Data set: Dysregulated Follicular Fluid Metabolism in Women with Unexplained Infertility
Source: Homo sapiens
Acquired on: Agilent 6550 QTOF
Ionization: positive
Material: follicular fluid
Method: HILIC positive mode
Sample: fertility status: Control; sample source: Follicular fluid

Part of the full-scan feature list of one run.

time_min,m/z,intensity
1.83,297.1447,6.1e3
1.83,352.1861,4.4e3
1.83,336.1558,3.7e3
1.83,354.1661,3.7e3
1.83,380.1826,3.5e3
1.83,309.1447,3.3e3
1.83,211.1476,3.3e3
1.83,366.1674,3.0e3
1.83,201.1578,2.7e3
1.83,283.1897,2.6e3
1.83,166.1206,2.6e3
1.83,179.1169,2.6e3
1.83,347.1228,2.5e3
1.83,151.0593,2.4e3
1.83,109.0752,2.2e3
1.83,638.6154,2.1e3
1.83,254.1036,2.0e3
1.83,101.1057,2.0e3
1.83,243.2025,2.0e3
1.83,351.1748,1.8e3
1.83,426.3545,1.8e3
1.83,164.1053,1.7e3
1.83,571.4549,1.7e3
1.83,185.1993,1.6e3
1.90,475.3209,7.7e3
1.90,309.2352,5.9e3
1.90,272.9666,4.6e3
1.90,311.1233,3.4e3
1.90,589.2888,3.2e3
1.90,813.2264,2.8e3
1.90,321.1286,2.6e3
1.90,126.0639,2.4e3
1.90,272.0837,2.2e3
1.90,707.4858,2.1e3
1.90,688.5138,1.9e3
1.96,294.9486,6.6e3
1.96,148.0944,5.1e3
1.96,568.4515,4.9e3
1.96,171.0858,2.6e3
1.96,265.0005,2.0e3
1.96,837.5337,1.7e3
2.03,399.3044,2.3e3
2.03,413.3195,1.6e3
2.11,162.1103,5.8e3
2.11,298.0939,5.7e3
2.11,118.1212,3.5e3
2.11,443.3297,2.6e3
2.11,457.3457,2.2e3
2.11,305.1542,1.8e3
2.11,545.1678,1.7e3
2.11,223.9742,1.5e3
2.11,547.1643,1.5e3
2.17,136.0602,6.1e3
2.17,250.0866,4.2e3
2.17,458.3445,1.1e3
2.17,723.5320,1.1e3
2.26,243.1810,6.4e3
2.26,469.3884,9.5e2
2.33,371.1593,7.2e3
2.33,357.1444,6.4e3
2.33,566.4223,2.3e3
2.33,258.9985,1.9e3
2.33,588.4043,1.8e3
2.33,429.1171,1.6e3
2.33,386.0440,1.4e3
2.41,142.0845,1.2e4
2.41,204.1382,5.6e3
2.41,220.1156,3.5e3
2.41,335.0955,1.6e3
2.41,334.1075,1.6e3
2.41,421.2180,1.5e3
2.41,418.1693,9.8e2
2.41,608.3815,9.7e2
2.41,324.1692,9.5e2
2.47,736.5367,5.0e3
2.47,206.0438,2.7e3
2.47,218.9676,2.4e3
2.47,381.2012,1.9e3
2.47,290.9410,1.5e3
2.47,409.2074,1.5e3
2.47,246.0776,1.5e3
2.47,431.3119,1.3e3
2.47,459.1826,1.2e3
2.54,828.5439,9.9e3
2.54,900.3867,8.7e3
2.54,701.5521,6.0e3
2.54,820.6078,5.5e3
2.54,610.6184,5.4e3
2.54,184.0641,5.4e3
2.54,445.0528,5.1e3
2.54,442.9774,4.9e3
2.54,638.6484,4.4e3
2.54,335.1971,4.1e3
2.54,337.1403,4.1e3
2.54,212.0930,3.7e3
2.54,816.5822,3.5e3
2.54,248.9567,3.3e3
2.54,448.2423,3.3e3
2.54,702.5450,3.1e3
2.54,858.5894,2.7e3
2.54,856.5747,2.7e3
2.54,729.5832,2.1e3
2.54,655.0483,2.0e3
2.54,276.1033,1.7e3
2.54,860.6051,1.5e3
2.54,147.1153,1.5e3
2.54,789.5526,1.2e3
2.59,992.5547,9.8e3
2.59,838.6216,8.7e3
2.59,994.5682,5.5e3
2.59,790.5680,5.3e3
2.59,818.5969,4.9e3
2.59,822.6271,4.7e3
2.59,996.5853,3.3e3
2.59,675.5365,2.8e3
2.59,455.1141,2.7e3
2.59,850.6598,2.1e3
2.59,488.2957,2.0e3
2.59,731.5982,1.9e3
2.59,183.0743,1.8e3
2.59,483.4031,1.7e3
2.59,848.6419,1.6e3
2.59,844.5181,1.5e3
2.59,144.9810,1.5e3
2.59,451.2188,1.4e3
2.59,886.5038,1.3e3
2.59,417.1758,1.2e3
2.68,990.5388,7.4e3
2.68,968.5566,7.1e3
2.68,813.6737,5.0e3
2.68,820.5179,4.7e3
2.68,976.6214,3.2e3
2.68,172.1308,3.1e3
2.68,824.6395,2.5e3
2.68,848.5467,2.2e3
2.68,638.6140,1.9e3
2.68,480.3396,1.4e3
2.68,846.5311,1.4e3
2.68,876.6749,1.4e3
2.68,757.6139,1.3e3
2.68,885.6595,1.2e3
2.74,796.5187,1.1e4
2.74,772.5842,9.0e3
2.74,952.6216,6.2e3
2.74,862.5024,5.4e3
2.74,822.5319,4.8e3
2.74,824.5482,4.0e3
2.74,764.5401,3.4e3
2.74,754.5304,3.0e3
2.74,301.2822,3.0e3
2.74,890.5305,2.6e3
2.74,978.6340,2.6e3
2.74,800.6073,2.3e3
2.74,878.6915,2.2e3
2.74,314.2444,2.1e3
2.74,319.1308,2.0e3
2.74,861.6607,2.0e3
2.74,351.1742,1.5e3
2.74,578.3986,1.5e3
2.74,888.5157,1.4e3
2.74,716.5408,1.4e3
2.74,360.1562,1.3e3
2.74,433.2065,1.2e3
2.81,734.5621,1.0e4
2.81,899.6506,9.7e3
2.81,732.5461,9.3e3
2.81,132.1001,8.3e3
2.81,897.6349,8.1e3
2.81,895.6200,7.7e3
2.81,412.2801,6.9e3
2.81,243.0815,6.1e3
2.81,866.5305,6.0e3
2.81,746.5927,5.9e3
2.81,864.5133,5.8e3
2.81,730.5316,5.1e3
2.81,257.1102,4.7e3
2.81,923.6500,3.4e3
2.81,200.1256,2.2e3
2.81,854.4781,2.0e3
2.81,666.6442,1.7e3
2.81,706.5300,1.7e3
2.81,181.1320,1.7e3
2.81,653.6321,1.5e3
2.81,476.2482,1.4e3
2.81,185.1354,1.3e3
2.81,321.1795,1.3e3
2.81,316.2807,1.2e3
2.81,322.1761,1.1e3
2.86,396.1585,6.7e3
2.86,679.5052,4.8e3
2.86,722.3333,4.5e3
2.86,868.5416,3.2e3
2.86,283.1007,3.0e3
2.86,896.4604,2.8e3
2.86,399.3541,2.3e3
2.86,172.0936,2.1e3
2.86,576.3644,2.1e3
2.86,427.3848,2.1e3
2.86,701.4868,2.0e3
2.86,922.4720,1.9e3
2.86,924.4864,1.6e3
2.86,256.0977,1.6e3
2.86,192.1208,1.6e3
2.86,344.2759,1.5e3
2.86,192.1351,1.4e3
2.86,296.2917,1.2e3
2.94,162.0738,6.3e3
2.94,706.6503,2.9e3
3.00,528.2655,1.0e4
3.00,699.3998,4.8e3
3.00,344.2214,1.8e3
3.00,724.4163,1.2e3
3.08,200.0646,3.7e3
3.14,152.0200,8.4e3
3.14,307.0626,7.0e3
3.14,194.0044,4.6e3
3.14,265.0782,1.9e3
3.14,196.0017,1.7e3
3.14,141.1369,1.7e3
3.14,749.5097,1.1e3
3.14,191.1514,7.7e2
3.22,174.1466,1.1e4
3.22,529.2684,3.2e3
3.22,309.0596,2.9e3
3.22,408.0058,1.6e3
3.22,545.1670,1.5e3
3.22,209.9779,1.3e3
3.22,289.0431,1.1e3
3.22,429.3127,9.5e2
3.27,639.2476,1.5e3
3.27,557.4396,1.1e3
3.27,547.1633,9.0e2
3.35,434.7763,8.5e3
3.35,348.1165,6.8e3
3.35,158.0943,3.7e3
3.35,181.0515,3.0e3
3.35,540.4410,2.8e3
3.35,125.0892,2.3e3
3.35,134.1158,2.2e3
3.35,158.9623,1.4e3
3.35,341.2630,1.2e3
3.35,497.4183,9.7e2
3.35,335.1898,9.5e2
3.41,108.0795,5.1e3
3.41,371.3225,4.7e3
3.41,158.1162,4.4e3
3.41,268.2611,3.3e3
3.41,111.0789,3.0e3
3.41,385.1749,2.8e3
3.41,189.0725,2.6e3
3.41,251.1153,1.9e3
3.41,702.5329,1.9e3
3.41,484.2164,1.6e3
3.41,163.0408,1.4e3
3.41,280.1903,1.4e3
3.50,371.1591,1.1e4
3.50,198.1829,7.1e3
3.50,266.1703,6.3e3
3.50,244.1879,5.4e3
3.50,208.1306,5.1e3
3.50,166.0708,2.9e3
3.50,583.2293,2.8e3
3.50,477.1005,1.5e3
3.50,202.1047,1.5e3
3.50,387.1327,1.4e3
3.50,305.1537,1.4e3
3.50,470.2014,1.2e3
3.55,127.0715,9.0e3
3.55,344.2067,4.9e3
3.55,569.2138,3.6e3
3.55,429.1171,2.9e3
3.55,427.1123,2.9e3
3.55,415.1016,2.6e3
3.55,416.3120,2.6e3
3.55,373.1171,1.9e3
3.55,120.1002,1.8e3
3.55,386.0427,1.7e3
3.55,364.0430,1.6e3
3.55,144.9802,1.2e3
3.65,321.1863,2.0e3
3.65,119.1038,1.5e3
3.65,611.6215,1.3e3
3.65,443.3296,1.3e3
3.65,258.2760,1.3e3
3.71,343.1277,5.7e3
3.71,424.1821,2.9e3
3.80,212.1622,5.7e3
3.80,126.0646,5.5e3
3.80,438.3743,3.9e3
3.80,216.1571,3.0e3
3.80,350.0792,2.3e3
3.80,257.0406,2.2e3
3.80,308.2191,1.8e3
3.80,399.1607,1.4e3
3.86,291.0244,5.7e3
3.86,778.5463,4.5e3
3.86,653.6325,2.4e3
3.86,232.0738,2.2e3
3.86,172.1132,2.1e3
3.86,286.1011,2.1e3
3.86,166.1314,2.0e3
3.86,261.1279,1.9e3
3.86,269.1059,1.8e3
3.93,338.3383,8.4e3
3.93,201.1003,7.2e3
3.93,221.0194,4.8e3
3.93,593.5925,4.7e3
3.93,638.6152,4.3e3
3.93,666.6447,3.7e3
3.93,154.0598,3.5e3
3.93,192.1003,3.2e3
3.93,428.3688,2.8e3
3.93,143.0804,2.0e3
3.93,672.5194,1.6e3
3.93,210.0850,1.6e3
3.93,231.1420,1.6e3
3.93,536.1597,1.6e3
3.99,424.3400,9.5e3
3.99,566.5647,9.0e3
3.99,559.5119,7.3e3
3.99,516.2923,4.8e3
3.99,764.5312,4.5e3
3.99,680.6594,4.5e3
3.99,530.3064,4.2e3
3.99,230.1377,3.3e3
3.99,165.1114,3.2e3
3.99,293.0166,2.5e3
3.99,685.4291,2.3e3
3.99,250.1418,2.1e3
3.99,309.0944,1.9e3
3.99,304.0791,1.8e3
3.99,581.5672,1.8e3
3.99,334.1083,1.5e3
3.99,596.5946,1.5e3
4.08,294.9486,8.0e3
4.08,237.0581,7.3e3
4.08,119.0593,7.0e3
4.08,398.3226,6.5e3
4.08,587.5429,6.0e3
4.08,159.0258,5.8e3
4.08,652.6289,5.4e3
4.08,396.3068,3.7e3
4.08,394.2917,3.3e3
4.08,437.1958,2.6e3
4.08,707.4848,2.1e3
4.08,109.0757,1.8e3
4.08,680.4745,1.7e3
4.13,155.0524,1.2e4
4.13,170.1240,9.8e3
4.13,271.0985,6.5e3
4.13,258.1060,4.6e3
4.13,311.2162,3.4e3
4.13,188.0910,3.0e3
4.13,329.2307,2.8e3
4.13,358.2911,2.5e3
4.13,881.2352,2.4e3
4.21,262.0692,1.0e4
4.21,415.2075,9.5e3
4.21,372.3068,6.8e3
4.21,247.1641,6.6e3
4.21,272.9667,6.3e3
4.21,576.2756,5.8e3
4.21,255.1001,5.3e3
4.21,364.1866,5.1e3
4.21,226.1349,2.9e3
4.21,256.0995,2.8e3
4.21,164.1261,2.6e3
4.21,280.0884,2.3e3
4.21,458.3424,1.9e3
4.21,139.0853,1.7e3
4.26,333.1058,8.3e3
4.26,133.0746,7.4e3
4.26,305.1110,4.3e3
4.26,197.1372,4.2e3
4.26,276.0868,4.1e3
4.26,124.1102,4.1e3
4.26,234.0753,3.9e3
4.26,285.2066,2.7e3
4.26,291.1343,2.6e3
4.26,130.0986,2.5e3
4.26,265.0005,2.5e3
4.26,227.1447,2.3e3
4.26,110.0952,2.2e3
4.26,432.2332,2.2e3
4.26,295.1643,2.1e3
4.26,355.1639,2.1e3
4.26,113.0742,2.0e3
4.26,176.1238,2.0e3
4.33,239.1271,5.9e3
4.33,295.1298,5.2e3
4.33,125.0698,4.8e3
4.33,293.1880,4.4e3
4.33,142.1214,4.3e3
4.33,111.0897,4.0e3
4.33,346.1404,3.4e3
4.33,362.1705,3.2e3
4.33,140.1158,2.6e3
4.33,604.3053,2.3e3
4.33,435.2254,2.1e3
4.33,290.2661,1.9e3
